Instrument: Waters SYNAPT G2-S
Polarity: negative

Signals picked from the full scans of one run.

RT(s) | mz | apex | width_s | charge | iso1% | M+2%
674 | 676.706 | 5.1e2 | 118 | - | - | -
674 | 821.723 | 4.8e2 | 40 | - | - | -
674 | 702.720 | 2.6e2 | 48 | - | - | -
674 | 842.705 | 2.2e2 | 25 | - | - | -
674 | 538.877 | 1.7e2 | 20 | - | - | -
677 | 254.906 | 8.5e2 | 242 | - | - | -
677 | 742.697 | 8.1e2 | 153 | - | - | -
677 | 760.663 | 5.0e2 | 48 | - | - | -
677 | 846.635 | 3.6e2 | 28 | - | - | -
677 | 832.669 | 3.0e2 | 25 | - | - | -
677 | 440.799 | 2.6e2 | 57 | - | - | -
677 | 246.039 | 2.2e2 | 52 | - | - | -
682 | 279.163 | 1.1e3 | 37 | - | - | -
682 | 379.155 | 8.4e2 | 77 | 1 | 26 | -
682 | 618.739 | 4.6e2 | 37 | - | - | -
682 | 239.066 | 3.3e2 | 25 | - | - | -
682 | 194.924 | 2.8e2 | 20 | - | - | -
682 | 166.956 | 2.5e2 | 88 | - | - | -
682 | 687.747 | 1.4e2 | 28 | - | - | -
685 | 576.774 | 5.2e2 | 40 | - | - | -
685 | 798.715 | 4.3e2 | 61 | - | - | -
685 | 608.720 | 3.6e2 | 163 | - | - | -
685 | 796.747 | 3.2e2 | 37 | - | - | -
685 | 718.695 | 3.0e2 | 65 | - | - | -
685 | 330.899 | 1.9e2 | 28 | - | - | -
689 | 534.788 | 7.8e2 | 93 | - | - | -
689 | 425.258 | 5.2e2 | 40 | - | - | -
689 | 464.796 | 4.7e2 | 118 | - | - | -
689 | 183.011 | 4.6e2 | 32 | - | - | -
689 | 560.800 | 4.4e2 | 145 | - | - | -
689 | 313.175 | 3.6e2 | 53 | - | - | -
689 | 692.682 | 3.0e2 | 90 | - | - | -
689 | 779.734 | 2.5e2 | 25 | - | - | -
689 | 828.711 | 2.3e2 | 37 | - | - | -
689 | 714.744 | 2.1e2 | 25 | - | - | -
694 | 796.711 | 5.1e2 | 113 | - | - | -
694 | 286.853 | 4.2e2 | 57 | - | - | -
694 | 769.701 | 3.9e2 | 85 | - | - | -
694 | 730.723 | 2.1e2 | 28 | - | - | -
697 | 313.165 | 7.1e2 | 37 | - | - | -
697 | 848.719 | 3.7e2 | 48 | - | - | -
697 | 818.699 | 3.6e2 | 32 | - | - | -
697 | 814.676 | 2.8e2 | 88 | - | - | -
697 | 544.823 | 1.8e2 | 28 | - | - | -
702 | 702.709 | 6.7e2 | 92 | - | - | -
702 | 786.678 | 5.3e2 | 35 | - | - | -
702 | 728.730 | 3.8e2 | 32 | - | - | -
702 | 662.741 | 3.4e2 | 20 | - | - | -
702 | 186.918 | 2.3e2 | 88 | - | - | -
705 | 660.733 | 6.9e2 | 73 | - | - | -
705 | 256.903 | 4.8e2 | 125 | - | - | -
705 | 417.884 | 4.5e2 | 37 | - | - | -
705 | 438.801 | 4.2e2 | 142 | - | - | -
705 | 424.826 | 4.1e2 | 28 | - | - | -
705 | 802.649 | 3.2e2 | 118 | - | - | -
705 | 846.670 | 3.1e2 | 68 | - | - | -
705 | 844.624 | 3.0e2 | 33 | - | - | -
705 | 772.709 | 1.9e2 | 28 | - | - | -
710 | 354.840 | 7.8e2 | 53 | - | - | -
710 | 604.869 | 3.3e2 | 77 | - | - | -
710 | 172.989 | 3.0e2 | 80 | - | - | -
710 | 202.929 | 3.0e2 | 155 | - | - | -
710 | 664.746 | 2.7e2 | 65 | - | - | -
710 | 196.023 | 2.6e2 | 28 | - | - | -
710 | 239.068 | 2.5e2 | 85 | - | - | -
710 | 384.190 | 1.9e2 | 15 | - | - | -
710 | 135.894 | 1.8e2 | 28 | - | - | -
714 | 590.749 | 7.9e2 | 97 | - | - | -
714 | 408.850 | 4.2e2 | 25 | - | - | -
714 | 762.678 | 2.9e2 | 48 | - | - | -
714 | 644.766 | 2.7e2 | 37 | - | - | -
714 | 804.698 | 2.1e2 | 57 | - | - | -
717 | 828.655 | 7.5e2 | 68 | - | - | -
717 | 298.880 | 4.5e2 | 113 | - | - | -
717 | 351.219 | 4.3e2 | 57 | - | - | -
717 | 424.822 | 3.7e2 | 70 | - | - | -
717 | 774.786 | 2.6e2 | 24 | - | - | -
722 | 754.723 | 1.2e3 | 162 | - | - | -
722 | 810.684 | 1.0e3 | 89 | - | - | -
722 | 534.794 | 5.5e2 | 37 | - | - | -
722 | 778.733 | 5.2e2 | 53 | - | - | -
722 | 832.665 | 3.8e2 | 68 | - | - | -
722 | 151.013 | 3.0e2 | 178 | - | - | -
722 | 672.761 | 3.0e2 | 52 | - | - | -
725 | 822.711 | 1.4e3 | 190 | 1 | 23 | -
725 | 784.683 | 7.3e2 | 44 | - | - | -
725 | 632.724 | 4.9e2 | 48 | - | - | -
725 | 622.838 | 3.1e2 | 50 | - | - | -
725 | 794.695 | 2.7e2 | 28 | - | - | -
725 | 370.813 | 2.2e2 | 20 | - | - | -
730 | 574.775 | 8.7e2 | 207 | - | - | -
730 | 558.802 | 8.5e2 | 137 | - | - | -
730 | 212.920 | 6.8e2 | 105 | - | - | -
730 | 826.662 | 6.7e2 | 25 | - | - | -
730 | 585.809 | 4.3e2 | 129 | - | - | -
730 | 356.838 | 3.1e2 | 162 | - | - | -
730 | 213.036 | 2.4e2 | 37 | - | - | -
730 | 748.709 | 2.1e2 | 37 | - | - | -
730 | 690.690 | 1.9e2 | 35 | - | - | -
734 | 178.051 | 1.1e3 | 264 | - | - | -
